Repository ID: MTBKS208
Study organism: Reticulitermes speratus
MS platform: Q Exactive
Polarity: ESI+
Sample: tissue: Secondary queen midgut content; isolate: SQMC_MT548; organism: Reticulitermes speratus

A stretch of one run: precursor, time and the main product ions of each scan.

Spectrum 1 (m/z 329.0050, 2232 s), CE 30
90.9777 2 | 98.9848 100 | 159.0420 13 | 174.9925 11 | 176.9895 5 | 184.9693 14 | 285.8276 3 | 294.3506 2 | 324.7051 2.

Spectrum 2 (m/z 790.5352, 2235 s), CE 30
86.0975 8 | 167.9805 10 | 184.0738 100 | 185.0775 21 | 185.9910 4 | 186.0786 3 | 441.2406 7 | 506.2614 5 | 605.5518 4 | 790.5332 21.

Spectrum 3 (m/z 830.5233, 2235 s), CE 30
197.9826 36 | 339.2207 38 | 341.3054 36 | 446.2353 33 | 459.2216 37 | 475.2170 33 | 477.2308 100 | 519.2796 32 | 741.4741 32 | 784.5212 55.

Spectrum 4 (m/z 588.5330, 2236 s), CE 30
60.0912 21 | 61.0049 17 | 117.1081 22 | 398.3965 22 | 588.5386 100.

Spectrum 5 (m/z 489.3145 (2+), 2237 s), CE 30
73.0292 13 | 80.0553 12 | 87.0448 16 | 89.0607 100 | 91.5924 19 | 102.0680 9 | 124.0813 11 | 133.0863 83 | 149.1181 14 | 177.1129 28.

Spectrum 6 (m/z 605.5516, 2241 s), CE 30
57.0706 100 | 182.8159 77 | 227.2627 87 | 492.3476 89.

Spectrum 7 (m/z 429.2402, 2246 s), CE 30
96.0316 67 | 97.0650 70 | 119.8865 63 | 294.9925 100 | 309.9248 68 | 327.0763 78 | 337.3462 73.

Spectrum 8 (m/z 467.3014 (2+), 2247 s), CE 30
73.0291 9 | 80.0552 13 | 87.0449 12 | 89.0605 100 | 102.0682 14 | 124.0811 12 | 133.0863 82 | 149.1178 13 | 155.0993 8 | 177.1124 25.

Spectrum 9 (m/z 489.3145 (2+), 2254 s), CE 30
87.0449 19 | 89.0606 100 | 91.5905 15 | 91.5967 8 | 102.0681 22 | 124.0805 9 | 133.0864 96 | 149.1176 17 | 177.1125 28 | 221.1390 9.

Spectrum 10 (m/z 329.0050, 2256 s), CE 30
98.9848 100 | 114.8938 2 | 159.0419 9 | 174.9928 8 | 176.9894 3 | 184.9695 13 | 227.0168 6.

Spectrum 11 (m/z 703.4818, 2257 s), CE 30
84.9120 59 | 179.1050 13 | 207.1815 15 | 319.1960 100 | 321.2098 33 | 337.2062 85 | 338.2056 18 | 339.2225 57 | 379.2531 65 | 381.2684 26.

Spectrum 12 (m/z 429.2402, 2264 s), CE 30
69.9340 49 | 166.8943 57 | 194.2204 54 | 327.0787 100.

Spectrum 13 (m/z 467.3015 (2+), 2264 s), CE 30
73.0292 10 | 80.0551 11 | 87.0447 12 | 89.0606 100 | 91.5918 16 | 102.0683 15 | 133.0862 96 | 149.1176 9 | 155.0991 11 | 177.1125 33.

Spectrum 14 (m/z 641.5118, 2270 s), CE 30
130.0685 20 | 168.1488 24 | 422.9329 23 | 459.9541 21 | 641.5086 100.

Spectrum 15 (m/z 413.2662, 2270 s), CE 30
86.0261 15 | 226.9695 22 | 251.0036 91 | 269.0142 100 | 311.0610 85 | 316.8152 21.

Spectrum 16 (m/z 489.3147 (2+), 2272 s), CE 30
73.0290 10 | 80.0552 10 | 87.0446 17 | 89.0605 100 | 124.0813 15 | 133.0863 96 | 149.1174 12 | 155.0997 10 | 177.1121 34 | 221.1384 12.

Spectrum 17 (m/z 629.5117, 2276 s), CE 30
50.9380 18 | 93.9495 23 | 251.9931 29 | 395.1066 26 | 505.6859 24 | 629.5089 100.

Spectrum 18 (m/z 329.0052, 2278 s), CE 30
90.9768 3 | 98.9848 100 | 112.8961 2 | 116.9951 2 | 159.0418 11 | 174.9929 6 | 176.9896 4 | 184.9698 17 | 227.0166 8 | 319.2536 2.

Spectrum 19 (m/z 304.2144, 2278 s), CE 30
69.0707 27 | 71.0499 2 | 111.1174 100 | 112.1207 7 | 199.1696 7.

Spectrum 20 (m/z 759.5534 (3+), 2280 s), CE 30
184.0734 44 | 299.0620 49 | 300.0610 28 | 355.0715 21 | 359.0285 23 | 359.3004 15 | 360.0296 25 | 505.9875 14 | 619.5693 100 | 1696.7622 19.

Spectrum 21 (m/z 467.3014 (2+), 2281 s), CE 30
73.0291 9 | 80.0551 10 | 87.0449 15 | 89.0605 100 | 91.5945 11 | 102.0683 11 | 133.0862 75 | 149.1175 10 | 155.0995 10 | 177.1124 31.

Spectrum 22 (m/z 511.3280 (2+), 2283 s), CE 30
80.0551 12 | 87.0448 19 | 89.0606 100 | 91.5907 31 | 124.0818 10 | 133.0864 98 | 155.0998 14 | 177.1125 33 | 441.6171 10 | 607.8479 9.

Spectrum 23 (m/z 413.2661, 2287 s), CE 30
210.9723 21 | 215.0752 14 | 226.9676 39 | 251.0034 72 | 269.0134 100 | 301.1429 19 | 311.0616 51 | 339.1201 15 | 399.2331 15 | 413.2656 25.

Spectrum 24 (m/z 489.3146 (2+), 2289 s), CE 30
73.0290 7 | 80.0552 9 | 87.0448 13 | 89.0605 100 | 91.5933 26 | 102.0685 9 | 124.0811 10 | 133.0863 71 | 149.1178 12 | 177.1121 25.

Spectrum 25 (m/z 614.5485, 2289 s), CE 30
89.0604 19 | 133.0861 22 | 253.1899 14 | 614.5477 100.

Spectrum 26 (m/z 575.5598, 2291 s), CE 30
81.0706 2 | 234.1975 4 | 234.2218 100 | 235.2252 35 | 236.2270 3 | 243.7699 2 | 331.7357 2.

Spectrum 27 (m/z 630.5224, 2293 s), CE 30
106.0665 87 | 108.0110 86 | 109.9553 87 | 435.0449 88 | 530.3653 100.

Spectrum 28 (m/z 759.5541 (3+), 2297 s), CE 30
184.0729 37 | 239.0950 21 | 299.0622 40 | 300.0625 24 | 359.0320 20 | 360.0315 19 | 375.8583 20 | 619.5627 100 | 759.5597 64 | 2230.7920 26.

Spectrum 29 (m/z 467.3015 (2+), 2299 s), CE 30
80.0552 16 | 87.0446 18 | 89.0606 100 | 91.5938 22 | 102.0683 12 | 124.0811 13 | 133.0863 93 | 149.1176 16 | 155.0993 9 | 177.1124 26.

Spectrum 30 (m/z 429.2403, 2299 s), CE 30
83.0767 53 | 190.8215 54 | 224.2773 58 | 244.8476 54 | 327.0793 100 | 410.1617 65.

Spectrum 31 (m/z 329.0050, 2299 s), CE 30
90.9773 2 | 98.9848 100 | 112.8966 2 | 159.0421 12 | 174.9924 9 | 184.9696 13 | 227.0161 5.

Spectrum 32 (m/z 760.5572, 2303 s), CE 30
81.0710 23 | 105.0619 25 | 143.0615 28 | 167.0564 35 | 184.0743 100 | 299.0603 38 | 300.0633 31 | 301.0615 31 | 716.9906 27 | 722.2304 26.

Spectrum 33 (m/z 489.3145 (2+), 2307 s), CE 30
73.0293 10 | 80.0553 9 | 87.0447 14 | 89.0605 100 | 102.0682 9 | 133.0863 89 | 149.1173 13 | 155.0992 11 | 177.1120 32 | 221.1381 8.

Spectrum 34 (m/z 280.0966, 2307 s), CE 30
57.0707 9 | 135.9457 20 | 149.0236 100 | 150.0269 19 | 153.9562 15 | 160.9899 8 | 177.9927 8 | 179.0004 11 | 191.0702 8 | 209.0813 10.

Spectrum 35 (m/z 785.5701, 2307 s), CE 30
91.8881 14 | 95.0278 15 | 124.1038 14 | 184.0736 100 | 224.2574 16 | 228.1765 20 | 389.9576 17.

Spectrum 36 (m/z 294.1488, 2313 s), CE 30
90.9485 67 | 96.9222 50 | 130.9798 100 | 132.9952 26 | 139.0730 41 | 148.9901 91 | 151.0734 22 | 163.9768 22 | 165.9929 29 | 191.0366 48.

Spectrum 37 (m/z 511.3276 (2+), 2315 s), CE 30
80.0551 11 | 87.0447 13 | 89.0604 100 | 91.5903 14 | 91.5961 13 | 102.0680 10 | 133.0861 69 | 149.1179 10 | 177.1122 37 | 221.1382 14.

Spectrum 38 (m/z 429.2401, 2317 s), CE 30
136.1182 48 | 157.0840 46 | 327.0783 100 | 390.2796 50.

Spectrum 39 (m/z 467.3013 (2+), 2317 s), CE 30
73.0291 14 | 87.0448 15 | 89.0606 100 | 91.5947 19 | 102.0684 10 | 107.0710 8 | 124.0811 14 | 133.0863 87 | 149.1174 15 | 177.1132 29.

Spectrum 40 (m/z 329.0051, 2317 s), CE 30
90.9775 3 | 98.9848 100 | 151.8955 2 | 159.0418 13 | 174.9924 10 | 176.9903 6 | 184.9695 18 | 216.9450 2 | 227.0173 6 | 261.2073 2.

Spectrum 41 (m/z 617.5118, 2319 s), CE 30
138.0507 9 | 313.2737 19 | 340.2014 9 | 384.3386 9 | 527.3845 11 | 617.5095 100.

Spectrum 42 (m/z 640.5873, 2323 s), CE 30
54.0251 18 | 91.5950 100 | 158.3699 25 | 173.3963 22 | 260.7950 22.

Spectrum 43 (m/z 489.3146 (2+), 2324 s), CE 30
73.0292 10 | 80.0553 9 | 87.0447 16 | 89.0605 100 | 91.5891 8 | 91.5953 19 | 102.0683 10 | 133.0863 80 | 177.1123 24 | 327.2531 12.

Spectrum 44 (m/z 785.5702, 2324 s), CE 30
76.0833 17 | 98.9477 17 | 104.8613 18 | 122.9251 32 | 184.0736 100 | 266.3091 17 | 468.9596 20 | 551.6971 20 | 590.2077 19 | 756.8301 20.

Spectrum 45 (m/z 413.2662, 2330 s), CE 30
85.0104 17 | 91.0044 18 | 129.1047 18 | 139.8549 21 | 226.9675 28 | 251.0037 69 | 269.0151 100 | 294.0968 21 | 311.0621 68 | 362.2001 20.

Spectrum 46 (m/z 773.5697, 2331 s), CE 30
90.9697 41 | 184.0733 100 | 220.9225 43 | 643.5237 58.

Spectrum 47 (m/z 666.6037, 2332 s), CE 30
59.1402 15 | 73.3722 16 | 91.5913 100 | 97.3697 23 | 172.4352 19 | 203.3534 20 | 276.1740 20 | 379.7524 21.

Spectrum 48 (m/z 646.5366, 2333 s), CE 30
66.0169 22 | 255.0995 28 | 309.2644 29 | 646.5329 100.

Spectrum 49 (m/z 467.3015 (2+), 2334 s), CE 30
73.0290 12 | 80.0554 13 | 87.0447 16 | 89.0607 100 | 91.5958 14 | 102.0680 8 | 107.0707 7 | 133.0864 84 | 149.1174 11 | 177.1128 28.

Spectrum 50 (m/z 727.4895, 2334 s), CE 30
106.0507 89 | 106.9514 100 | 279.1295 55 | 327.2303 50 | 360.3174 50 | 421.8972 44 | 623.3033 47 | 643.5265 81 | 646.6357 49 | 683.1150 47.

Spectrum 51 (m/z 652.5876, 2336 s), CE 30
89.0608 100 | 98.0087 46 | 123.0561 44 | 133.0861 63 | 163.9095 44 | 340.0954 46.

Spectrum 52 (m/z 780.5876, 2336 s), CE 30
57.0709 62 | 71.0864 92 | 85.1019 34 | 120.9667 65 | 158.9227 37 | 164.0087 100 | 327.1744 35 | 336.1750 45 | 337.1784 40 | 737.5498 74.

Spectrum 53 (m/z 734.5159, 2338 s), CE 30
112.8965 100 | 114.8939 61 | 151.9060 29 | 234.9340 29 | 277.0598 28 | 336.1764 42 | 337.1826 71 | 355.1941 72 | 421.0903 30 | 486.4217 31.

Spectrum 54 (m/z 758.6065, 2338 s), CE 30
57.0343 27 | 57.0709 91 | 71.0864 100 | 72.0895 19 | 85.1021 56 | 139.9154 24 | 299.0659 17 | 618.5859 13 | 688.1890 15 | 728.0654 13.

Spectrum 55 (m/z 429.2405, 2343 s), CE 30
90.9775 61 | 324.9535 55 | 327.0789 100 | 369.0269 49 | 404.9153 53.

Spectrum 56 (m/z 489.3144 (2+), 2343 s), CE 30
73.0290 12 | 80.0552 12 | 87.0447 17 | 89.0606 100 | 91.5933 17 | 102.0687 11 | 133.0864 86 | 149.1173 10 | 177.1125 30 | 221.1392 7.

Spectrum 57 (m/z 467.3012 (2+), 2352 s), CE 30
80.0554 10 | 87.0448 16 | 89.0606 100 | 91.5916 20 | 107.0710 9 | 124.0812 10 | 133.0865 76 | 149.1175 11 | 177.1122 28 | 221.1375 9.

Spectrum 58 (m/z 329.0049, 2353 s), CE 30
98.9848 100 | 109.1020 3 | 135.8656 2 | 159.0422 13 | 174.9926 12 | 176.9898 3 | 184.9693 16 | 227.0169 6.

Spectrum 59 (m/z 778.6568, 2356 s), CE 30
95.0861 64 | 109.1020 100 | 136.9010 48 | 248.8508 44 | 401.1913 53 | 443.0368 44 | 479.3708 46 | 613.3417 46 | 754.7591 54 | 773.3854 50.

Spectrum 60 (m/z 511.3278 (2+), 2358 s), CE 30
87.0447 15 | 89.0606 95 | 133.0862 100 | 149.1180 20 | 154.8925 12 | 177.1125 39 | 201.1496 11 | 218.0199 11 | 749.3480 13 | 781.6754 13.

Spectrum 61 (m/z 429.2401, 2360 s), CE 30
64.9194 62 | 90.9772 100 | 327.0792 98 | 379.0630 71.

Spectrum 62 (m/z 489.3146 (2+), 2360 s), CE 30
73.0292 7 | 80.0551 8 | 87.0446 14 | 89.0605 100 | 91.5918 8 | 107.0709 6 | 133.0862 73 | 149.1174 11 | 177.1121 23 | 221.1395 6.

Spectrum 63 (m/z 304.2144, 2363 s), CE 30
69.0706 29 | 111.1174 100 | 112.1206 8 | 199.1695 7.

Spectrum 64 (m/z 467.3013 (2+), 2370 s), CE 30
73.0289 9 | 87.0447 15 | 89.0605 100 | 91.5943 10 | 102.0683 9 | 133.0863 74 | 149.1169 6 | 155.0991 7 | 177.1121 19 | 221.1391 8.

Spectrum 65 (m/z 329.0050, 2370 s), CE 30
98.9847 100 | 116.9949 3 | 159.0416 13 | 174.9925 8 | 176.9884 4 | 184.9694 14 | 227.0160 5 | 235.0490 2 | 269.2025 3 | 311.3223 2.

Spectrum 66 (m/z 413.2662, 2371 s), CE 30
90.9769 12 | 99.0156 12 | 132.9992 13 | 169.0880 17 | 226.9677 22 | 251.0038 86 | 269.0134 100 | 311.0612 59 | 413.2659 24.

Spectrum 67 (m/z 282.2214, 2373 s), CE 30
51.9222 5 | 63.0759 4 | 90.9773 9 | 107.9490 5 | 164.0133 4 | 201.0626 5 | 225.0439 6 | 247.2544 5 | 282.2215 100.

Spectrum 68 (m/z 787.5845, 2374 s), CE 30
75.9761 17 | 110.0194 19 | 184.0734 100 | 365.7495 22 | 443.0564 21 | 541.6680 23.

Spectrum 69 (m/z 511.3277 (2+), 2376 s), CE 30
87.0447 18 | 89.0604 100 | 91.5909 33 | 102.0686 16 | 133.0861 92 | 177.1130 22 | 199.1264 15 | 279.7488 12 | 323.3295 13 | 341.3355 12.

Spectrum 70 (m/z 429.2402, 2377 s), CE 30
69.0709 68 | 189.1266 60 | 212.0546 56 | 275.8022 53 | 327.0771 100.

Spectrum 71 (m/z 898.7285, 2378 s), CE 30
95.0859 13 | 109.1023 10 | 197.0808 100 | 198.0847 14 | 281.8025 9 | 331.7821 9 | 387.7982 9 | 572.0653 10 | 639.5742 9 | 831.3033 11.

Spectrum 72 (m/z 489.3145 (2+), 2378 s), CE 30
80.0553 14 | 87.0447 19 | 89.0606 100 | 90.0636 10 | 91.5908 13 | 102.0681 13 | 133.0863 83 | 149.1178 12 | 177.1127 34 | 199.1254 7.

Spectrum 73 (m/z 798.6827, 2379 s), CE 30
67.0550 47 | 95.0861 59 | 109.1017 100 | 137.0973 40 | 171.1592 45 | 278.3121 38 | 401.9775 39 | 446.8443 39 | 467.3749 66 | 577.5179 77.

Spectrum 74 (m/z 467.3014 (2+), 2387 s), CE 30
73.0290 9 | 80.0552 9 | 87.0447 12 | 89.0606 100 | 91.5908 22 | 102.0681 11 | 133.0863 85 | 149.1173 9 | 177.1123 34 | 221.1384 11.

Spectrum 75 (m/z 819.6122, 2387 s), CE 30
64.9896 74 | 215.8165 86 | 401.2671 96 | 500.1785 84 | 530.4196 86 | 601.4025 92 | 740.0919 100.

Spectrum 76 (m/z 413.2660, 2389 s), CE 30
147.1290 13 | 210.9711 13 | 226.9680 31 | 245.0874 13 | 251.0029 76 | 269.0145 100 | 311.0611 63 | 368.7411 15 | 413.2657 27.

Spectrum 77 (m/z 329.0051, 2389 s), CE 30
80.9485 2 | 90.9771 2 | 98.9847 100 | 112.8963 3 | 116.9955 3 | 159.0421 13 | 174.9928 8 | 176.9897 4 | 184.9695 16 | 227.0168 11.

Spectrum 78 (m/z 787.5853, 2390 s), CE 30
72.6451 14 | 91.5945 30 | 106.7998 18 | 139.0823 18 | 184.0740 100 | 210.7660 19.

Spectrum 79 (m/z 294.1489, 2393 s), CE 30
90.9486 39 | 96.9224 26 | 127.0725 16 | 130.9794 100 | 132.9950 24 | 139.0730 31 | 148.9901 67 | 163.9775 18 | 165.9925 22 | 191.0368 38.

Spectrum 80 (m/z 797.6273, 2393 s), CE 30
67.0548 42 | 95.0861 64 | 109.1019 83 | 195.1015 44 | 467.3750 90 | 481.3909 37 | 493.3885 41 | 515.3694 63 | 577.5159 92 | 797.6210 100.

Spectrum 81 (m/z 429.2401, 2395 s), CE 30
84.9127 43 | 103.0886 39 | 250.2736 42 | 327.0796 100 | 411.7845 56.

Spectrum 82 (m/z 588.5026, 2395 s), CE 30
55.0188 46 | 73.0292 31 | 89.0065 27 | 91.0023 10 | 115.0218 30 | 117.0175 10 | 143.0165 100 | 144.0200 27 | 145.0121 33 | 203.0740 9.

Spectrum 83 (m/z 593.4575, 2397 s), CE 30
65.9373 2 | 65.9410 3 | 66.0492 1 | 66.0523 2 | 309.3271 4 | 310.3103 15 | 311.3145 2 | 327.3374 3 | 578.3028 2 | 593.4576 100.

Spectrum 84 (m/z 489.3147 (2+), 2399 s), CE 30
73.0290 9 | 87.0447 17 | 89.0606 100 | 91.5955 9 | 102.0680 11 | 133.0863 76 | 149.1178 8 | 155.0995 14 | 177.1126 33 | 221.1389 8.

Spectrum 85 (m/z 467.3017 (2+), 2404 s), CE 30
73.0292 10 | 87.0447 13 | 89.0607 100 | 91.5894 13 | 91.5959 17 | 124.0816 9 | 133.0864 74 | 149.1179 10 | 155.0993 11 | 177.1121 29.

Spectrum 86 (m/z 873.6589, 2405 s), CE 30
74.6367 73 | 95.1346 87 | 216.2703 91 | 251.3651 91 | 616.6467 100 | 856.9863 96.

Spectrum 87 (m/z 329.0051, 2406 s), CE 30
97.1013 2 | 98.9848 100 | 114.8941 2 | 116.9952 2 | 159.0418 13 | 174.9930 11 | 184.9697 21 | 227.0173 7.

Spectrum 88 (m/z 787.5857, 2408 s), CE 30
71.9690 16 | 83.1315 14 | 91.5931 100 | 99.2115 14 | 110.7747 15 | 124.5677 16 | 184.0737 74 | 198.3144 17 | 269.5934 16 | 640.9267 20.

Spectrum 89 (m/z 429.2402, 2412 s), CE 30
50.4662 25 | 51.2768 19 | 53.9166 20 | 91.5934 100 | 120.8078 25 | 210.3313 25 | 327.0793 35.

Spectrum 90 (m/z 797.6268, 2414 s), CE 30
109.1019 39 | 195.0991 30 | 515.3723 78 | 516.3707 59 | 797.6218 100.

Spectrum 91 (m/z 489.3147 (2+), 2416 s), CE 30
87.0446 17 | 89.0605 100 | 91.5924 26 | 102.0682 12 | 107.0709 8 | 131.0708 10 | 133.0864 81 | 149.1178 10 | 155.0990 8 | 177.1128 24.

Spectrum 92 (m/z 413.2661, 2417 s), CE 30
71.0835 10 | 86.8719 11 | 140.0250 11 | 208.9581 13 | 226.9672 27 | 251.0048 68 | 269.0131 100 | 311.0602 63 | 413.2676 16.

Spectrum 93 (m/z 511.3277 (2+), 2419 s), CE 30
73.0289 13 | 73.8923 9 | 87.0448 11 | 89.0606 100 | 91.5906 30 | 133.0862 73 | 177.1127 21 | 225.8690 10 | 320.0228 10 | 845.9809 11.

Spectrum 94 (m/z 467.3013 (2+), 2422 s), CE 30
73.0291 13 | 80.0554 8 | 87.0449 12 | 89.0605 100 | 91.5931 22 | 102.0681 14 | 133.0862 62 | 149.1174 8 | 177.1128 28 | 221.1394 8.

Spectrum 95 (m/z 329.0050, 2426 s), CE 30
98.9848 100 | 114.8945 2 | 159.0422 12 | 174.9927 7 | 176.9902 4 | 184.9695 14 | 227.0169 4.

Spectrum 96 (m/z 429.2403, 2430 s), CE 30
85.9224 74 | 93.0101 73 | 103.1368 77 | 126.9761 85 | 150.0019 78 | 154.0827 74 | 179.1591 77 | 222.0701 84 | 261.2601 77 | 311.0733 100.

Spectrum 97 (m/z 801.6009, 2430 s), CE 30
184.0741 100 | 190.0590 74 | 472.9152 82 | 501.2799 82 | 586.7450 87.

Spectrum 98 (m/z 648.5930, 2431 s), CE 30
57.0708 84 | 71.0863 100 | 81.0706 53 | 203.1804 68 | 238.0565 49 | 269.2258 63 | 287.2385 54 | 340.1926 57 | 490.3545 71 | 639.6876 54.

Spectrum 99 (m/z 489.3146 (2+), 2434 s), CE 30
73.0292 9 | 80.0554 8 | 87.0447 17 | 89.0605 100 | 91.5935 18 | 102.0682 14 | 133.0863 87 | 155.0992 10 | 177.1123 23 | 327.2517 7.

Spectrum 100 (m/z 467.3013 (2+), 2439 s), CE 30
73.0290 15 | 80.0551 11 | 87.0446 13 | 89.0605 98 | 102.0684 12 | 124.0810 8 | 131.0709 9 | 133.0862 100 | 177.1124 26 | 283.1755 8.

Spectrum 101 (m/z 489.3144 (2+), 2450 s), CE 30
87.0445 14 | 89.0605 98 | 90.0641 9 | 91.5900 12 | 91.5958 10 | 102.0681 8 | 133.0862 100 | 149.1179 12 | 177.1128 34 | 327.2553 10.

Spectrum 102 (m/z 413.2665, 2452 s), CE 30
52.8953 10 | 160.8064 11 | 226.9677 22 | 251.0032 72 | 269.0139 100 | 311.0609 44 | 380.8105 12 | 410.7945 12.

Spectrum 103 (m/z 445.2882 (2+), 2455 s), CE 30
73.0291 9 | 87.0447 17 | 89.0606 100 | 91.5930 14 | 102.0680 9 | 124.0813 11 | 133.0864 84 | 177.1128 31 | 203.1283 44 | 359.0282 17.

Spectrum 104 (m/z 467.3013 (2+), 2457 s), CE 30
87.0446 14 | 89.0605 100 | 91.5900 13 | 91.5963 9 | 102.0681 11 | 133.0862 81 | 149.1178 14 | 155.0992 9 | 177.1120 30 | 221.1391 9.

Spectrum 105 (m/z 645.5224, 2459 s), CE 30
60.5447 16 | 73.6904 17 | 78.3688 18 | 86.5940 17 | 91.5924 100 | 201.4906 18 | 455.7281 19 | 622.5740 19 | 639.0879 22.

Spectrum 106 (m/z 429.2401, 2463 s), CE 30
54.8987 52 | 88.9381 56 | 327.0788 100 | 337.2786 65.

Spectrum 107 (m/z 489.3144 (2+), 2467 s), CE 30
73.0290 8 | 80.0551 12 | 87.0446 16 | 89.0605 100 | 91.5900 16 | 91.5962 11 | 124.0807 10 | 133.0862 85 | 149.1184 10 | 177.1126 24.

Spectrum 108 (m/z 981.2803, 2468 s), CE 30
73.0475 35 | 91.0581 52 | 167.0559 50 | 225.0439 44 | 239.0954 64 | 285.0101 23 | 299.0615 100 | 300.0623 28 | 355.0705 25 | 359.0283 64.

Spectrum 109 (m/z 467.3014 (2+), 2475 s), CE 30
73.0291 11 | 87.0447 12 | 89.0606 100 | 91.5924 26 | 102.0683 16 | 124.0808 16 | 133.0864 83 | 149.1175 10 | 177.1127 27 | 221.1390 10.

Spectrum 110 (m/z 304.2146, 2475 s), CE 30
69.0706 31 | 111.1173 100 | 112.1206 8 | 199.1695 6.

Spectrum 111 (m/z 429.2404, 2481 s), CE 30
65.0694 46 | 128.0197 68 | 139.1024 54 | 315.1739 58 | 327.0789 100.

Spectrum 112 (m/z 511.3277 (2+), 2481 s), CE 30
89.0607 100 | 91.5904 37 | 91.5965 25 | 99.8244 12 | 100.0612 14 | 133.0861 95 | 149.1178 17 | 177.1128 43 | 298.3539 14 | 481.5044 14.

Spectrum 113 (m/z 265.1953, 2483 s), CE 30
84.9605 100 | 97.0083 48 | 102.9707 16 | 127.0730 28 | 139.0554 18 | 139.0728 27 | 145.0174 25 | 163.0281 67 | 181.0381 11 | 205.0749 25.

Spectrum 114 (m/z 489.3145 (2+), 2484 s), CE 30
80.0552 18 | 87.0447 13 | 89.0605 100 | 91.5917 25 | 102.0681 18 | 107.0712 7 | 133.0862 88 | 155.0988 12 | 177.1121 32 | 659.8841 8.

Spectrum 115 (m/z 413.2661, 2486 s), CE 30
61.0427 11 | 201.9220 16 | 226.9674 21 | 250.9809 12 | 251.0033 65 | 269.0138 100 | 287.0230 12 | 311.0610 50 | 336.3767 12 | 413.2671 40.

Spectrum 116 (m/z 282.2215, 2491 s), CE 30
59.2646 4 | 74.5828 4 | 90.9596 5 | 91.5908 9 | 91.5955 6 | 115.0737 5 | 165.7158 5 | 176.4318 5 | 192.7279 5 | 282.2219 100.

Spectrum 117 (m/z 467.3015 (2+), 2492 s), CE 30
73.0291 8 | 87.0446 12 | 89.0605 100 | 91.5911 25 | 91.5972 8 | 102.0682 15 | 133.0862 70 | 149.1175 9 | 177.1126 24 | 221.1378 7.

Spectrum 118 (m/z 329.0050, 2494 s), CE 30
98.9848 100 | 159.0419 16 | 174.9921 10 | 176.9899 4 | 184.9693 14 | 227.0168 6.
